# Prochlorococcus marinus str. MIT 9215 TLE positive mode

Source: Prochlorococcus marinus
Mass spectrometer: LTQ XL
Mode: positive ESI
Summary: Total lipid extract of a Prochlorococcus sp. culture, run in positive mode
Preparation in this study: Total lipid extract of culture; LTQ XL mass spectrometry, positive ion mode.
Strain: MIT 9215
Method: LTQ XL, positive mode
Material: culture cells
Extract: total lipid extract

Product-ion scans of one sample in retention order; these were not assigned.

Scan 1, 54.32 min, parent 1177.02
1074.010,59
1112.837,50
1132.254,56
1139.386,73
1141.938,54
1143.554,49
1147.759,51
1154.104,64
1157.260,63
1158.278,100

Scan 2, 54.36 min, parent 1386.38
1270.744,45
1339.516,60
1342.633,78
1343.861,100
1346.698,50
1350.970,46
1352.104,52
1355.477,62
1366.436,67
1367.759,73

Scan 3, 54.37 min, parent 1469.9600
1182.515,21
1413.984,30
1414.974,79
1423.192,73
1439.557,24
1442.397,45
1443.174,27
1445.298,100
1450.069,31
1451.912,22

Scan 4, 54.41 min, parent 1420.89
977.849,28
978.929,19
1077.990,33
1090.118,35
1190.029,52
1289.941,100
1291.037,37
1354.320,18
1361.942,20
1373.032,48

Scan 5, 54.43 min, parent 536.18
281.026,86
282.079,9
298.744,9
398.888,8
466.907,11
468.900,11
503.018,52
504.040,12
518.907,100
519.896,19

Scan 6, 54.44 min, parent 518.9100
281.031,100
298.804,11
415.146,4
503.084,56

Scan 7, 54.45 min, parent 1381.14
1278.569,32
1315.113,32
1319.903,33
1332.209,24
1346.725,32
1347.662,27
1350.477,31
1353.861,22
1356.804,100
1360.873,59

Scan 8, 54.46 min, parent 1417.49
1209.536,29
1297.708,24
1344.333,29
1364.551,23
1380.263,100
1381.222,59
1383.369,32
1393.415,47
1395.410,52
1398.227,23

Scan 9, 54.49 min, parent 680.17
542.706,42
544.865,33
610.721,100
611.778,39
612.850,71
620.751,31
622.808,31
632.807,22
661.459,30
663.437,21

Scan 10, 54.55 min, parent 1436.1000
1372.672,61
1386.478,44
1390.572,29
1392.232,98
1393.085,30
1398.714,100
1402.024,63
1403.295,56
1407.578,63
1427.260,32

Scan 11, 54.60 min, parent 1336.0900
1239.427,23
1266.945,33
1269.555,38
1285.549,41
1301.650,51
1308.501,100
1309.305,17
1311.730,20
1317.157,52
1318.435,20

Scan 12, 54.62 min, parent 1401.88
1262.605,60
1331.180,50
1332.535,53
1342.830,56
1366.839,54
1368.072,54
1369.941,43
1372.769,100
1381.272,54
1383.182,59
